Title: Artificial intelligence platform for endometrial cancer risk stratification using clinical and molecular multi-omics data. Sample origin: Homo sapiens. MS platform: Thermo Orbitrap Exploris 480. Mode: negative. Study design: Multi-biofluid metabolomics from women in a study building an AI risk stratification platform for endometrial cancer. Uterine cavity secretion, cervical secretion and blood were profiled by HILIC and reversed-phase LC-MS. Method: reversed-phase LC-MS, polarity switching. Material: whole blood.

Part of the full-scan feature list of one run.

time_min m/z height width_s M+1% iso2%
9.10 312.254 1.4e6 3 - -
9.11 411.311 3.8e6 11 - -
9.11 506.325 3.3e6 3 - -
9.11 623.452 1.1e6 8 - -
9.14 1036.793 4.0e6 6 76 -
9.14 425.327 3.5e6 5 - -
9.14 183.012 2.1e6 3 - -
9.14 158.971 1.5e6 7 - -
9.15 368.281 6.0e6 2 - -
9.15 479.338 5.9e6 5 - -
9.15 315.254 5.4e6 3 - -
9.15 435.312 5.3e6 4 - -
9.15 507.369 5.2e6 5 - -
9.15 607.457 3.8e6 23 - -
9.15 375.327 2.1e6 9 - -
9.15 418.304 1.7e6 3 - -
9.16 407.316 5.9e6 9 31 -
9.16 441.359 5.7e6 4 28 -
9.16 96.960 5.4e6 5 - -
9.16 117.929 4.5e6 5 - -
9.16 609.473 4.3e6 32 - -
9.16 369.301 3.5e6 5 - -
9.16 523.401 2.3e6 5 - -
9.16 70.060 2.1e6 5 - -
9.16 225.070 2.1e6 7 - -
9.17 364.210 3.2e6 5 - -
9.17 451.114 2.3e6 3 - -
9.18 146.966 2.7e6 11 - -
9.18 452.278 1.7e6 3 - -
9.20 395.317 6.0e6 7 - -
9.20 439.379 2.6e6 3 - -
9.20 555.426 1.7e6 15 - -
9.22 157.123 4.6e6 3 - -
9.22 285.259 3.7e6 3 - -
9.22 557.442 2.1e6 3 - -
9.22 136.892 1.7e6 10 - -
9.22 469.332 1.5e6 18 - -
9.22 482.356 1.2e6 8 - -
9.23 467.315 3.7e6 8 - -
9.23 883.533 2.4e6 17 56 -
9.23 253.208 7.5e5 3 - -
9.24 469.390 3.6e6 4 33 -
9.24 816.575 2.3e6 12 - -
9.24 647.320 2.2e6 3 - -
9.24 582.377 2.0e6 3 - -
9.24 842.591 1.7e6 12 - -
9.24 228.205 1.7e6 7 - -
9.24 449.327 1.3e6 3 - -
9.24 487.342 1.2e6 11 - -
9.24 766.538 1.0e6 4 - -
9.24 554.312 9.9e5 3 - -
9.24 514.419 9.4e5 3 - -
9.24 556.429 9.4e5 9 - -
9.24 895.580 8.3e5 4 - -
9.24 622.308 7.8e5 3 - -
9.24 827.556 7.7e5 10 - -
9.25 605.442 3.3e6 5 41 -
9.25 742.539 2.1e6 13 47 -
9.25 494.362 2.0e6 3 - -
9.25 543.405 1.9e6 5 50 -
9.25 483.251 1.5e6 4 - -
9.25 462.330 1.4e6 4 - -
9.25 568.398 1.0e6 3 - -
9.25 255.630 8.8e5 10 - -
9.25 265.155 5.5e5 6 - -
9.26 425.327 3.3e6 4 20 -
9.26 608.461 1.7e6 13 - -
9.26 293.212 1.1e6 4 - -
9.26 508.372 1.1e6 11 - -
9.26 327.190 6.9e5 11 - -
9.26 968.696 6.4e5 4 - -
9.27 299.259 4.9e6 3 22 -
9.27 858.521 4.2e6 14 - -
9.27 459.252 2.8e6 5 - -
9.27 516.377 2.5e6 7 - -
9.27 285.243 2.5e6 3 - -
9.27 550.411 1.6e6 4 - -
9.27 768.552 1.3e6 12 - -
9.27 365.269 1.0e6 3 - -
9.27 528.355 6.8e5 5 - -
9.27 74.025 6.6e5 9 - -
9.28 559.398 4.3e6 4 31 -
9.28 600.412 3.7e6 5 37 -
9.28 611.488 3.5e6 20 38 -
9.28 552.335 1.7e6 5 - -
9.28 845.565 1.7e6 15 - -
9.28 199.170 1.6e6 12 - -
9.28 745.502 1.3e6 11 - -
9.28 411.311 9.7e5 3 - -
9.28 478.294 8.1e5 3 - -
9.28 598.377 7.0e5 3 - -
9.28 582.445 5.8e5 5 - -
9.30 637.341 2.6e6 5 42 -
9.30 254.623 1.9e6 14 - -
9.30 239.587 1.7e6 11 - -
9.30 636.448 1.3e6 5 - -
9.30 453.338 7.2e5 4 - -
9.30 223.028 6.5e5 7 - -
9.31 121.029 2.9e6 15 - -
9.31 508.327 2.3e6 7 - -
9.31 427.322 1.7e6 8 - -
9.31 279.614 1.6e6 13 - -
9.31 545.257 1.4e6 8 - -
9.31 141.017 1.0e6 11 - -
9.31 554.348 9.5e5 10 - -
9.31 673.377 8.9e5 5 - -
9.31 640.359 6.8e5 4 - -
9.31 222.162 5.6e5 7 - -
9.32 401.342 3.5e6 14 - -
9.32 325.275 3.2e6 3 32 -
9.32 389.342 2.7e6 5 - -
9.32 353.270 2.1e6 3 - -
9.32 610.476 1.8e6 25 - -
9.32 587.431 1.8e6 27 47 -
9.32 390.346 1.2e6 5 - -
9.32 691.387 9.7e5 10 - -
9.32 471.368 9.6e5 5 - -
9.32 843.594 8.2e5 8 - -
9.32 595.434 7.1e5 9 - -
9.33 771.517 5.3e6 13 48 -
9.33 99.926 4.9e6 18 - -
9.33 116.921 4.4e6 21 - -
9.33 399.348 2.2e6 3 - -
9.33 530.370 2.1e6 6 - -
9.33 654.459 1.5e6 8 49 -
9.33 383.316 1.2e6 5 - -
9.33 554.414 1.1e6 3 - -
9.33 449.295 6.6e5 7 - -
9.33 811.531 6.5e5 10 - -
9.33 166.994 6.1e5 5 - -
9.33 393.337 5.6e5 4 - -
9.34 522.283 3.1e6 4 - -
9.34 567.299 1.5e6 4 - -
9.34 813.547 1.3e6 15 39 -
9.34 750.543 1.2e6 8 - -
9.34 239.075 1.2e6 11 - -
9.34 613.445 9.1e5 9 - -
9.34 255.124 6.3e5 5 - -
9.34 311.259 6.1e5 4 - -
9.35 417.210 2.0e6 12 - -
9.35 280.622 1.4e6 12 44 -
9.35 328.162 7.0e5 5 - -
9.36 409.332 3.8e6 12 - -
9.36 490.361 3.7e6 4 - -
9.36 397.332 1.9e6 12 - -
9.36 438.330 1.7e6 3 - -
9.36 497.384 1.5e6 5 - -
9.36 497.364 1.3e6 9 - -
9.36 342.199 9.9e5 7 - -
9.36 335.259 8.2e5 3 - -
9.36 117.936 7.3e5 7 - -
9.36 178.888 7.2e5 9 - -
9.36 746.506 6.8e5 6 - -
9.37 439.379 4.3e6 4 23 -
9.37 812.543 2.8e6 16 - -
9.37 623.319 2.1e6 4 - -
9.37 510.343 1.8e6 7 - -
9.37 513.358 1.7e6 6 - -
9.37 442.361 7.7e5 6 - -
9.37 307.264 6.9e5 3 - -
9.37 497.167 5.7e5 3 - -
9.37 551.432 5.5e5 7 - -
9.38 239.085 5.9e6 15 - -
9.38 89.024 4.9e6 17 - -
9.38 602.426 3.1e6 4 42 -
9.38 561.415 2.0e6 17 - -
9.38 513.310 1.7e6 4 - -
9.38 427.358 1.6e6 7 - -
9.38 820.552 1.5e6 7 28 -
9.38 817.578 1.3e6 11 - -
9.38 846.568 1.1e6 13 - -
9.38 296.235 7.8e5 4 - -
9.38 171.139 7.6e5 11 - -
9.38 761.582 5.7e5 5 - -
9.40 115.076 6.2e6 3 - -
9.40 425.257 5.8e6 5 - -
9.40 369.337 4.0e6 3 25 -
9.40 159.894 3.8e6 98 - -
9.40 469.284 3.1e6 4 - -
9.40 441.395 1.9e6 3 - -
9.40 639.356 1.6e6 5 48 -
9.40 103.040 8.5e5 11 - -
9.40 391.358 8.4e5 3 - -
9.40 232.059 7.5e5 11 - -
9.40 687.544 7.4e5 7 - -
9.40 582.401 6.4e5 3 - -
9.41 407.353 5.0e6 3 - -
9.41 419.353 1.4e6 8 - -
9.41 248.581 1.2e6 8 - -
9.41 494.288 1.2e6 4 - -
9.41 453.262 1.1e6 3 - -
9.41 764.555 1.0e6 5 - -
9.41 203.941 9.9e5 13 - -
9.41 231.059 9.8e5 8 - -
9.41 206.942 9.4e5 14 - -
9.42 113.926 2.6e6 22 - -
9.42 337.236 1.3e6 3 - -
9.42 266.519 1.1e6 10 - -
9.43 162.893 5.7e6 93 - -
9.43 116.921 5.0e6 8 - -
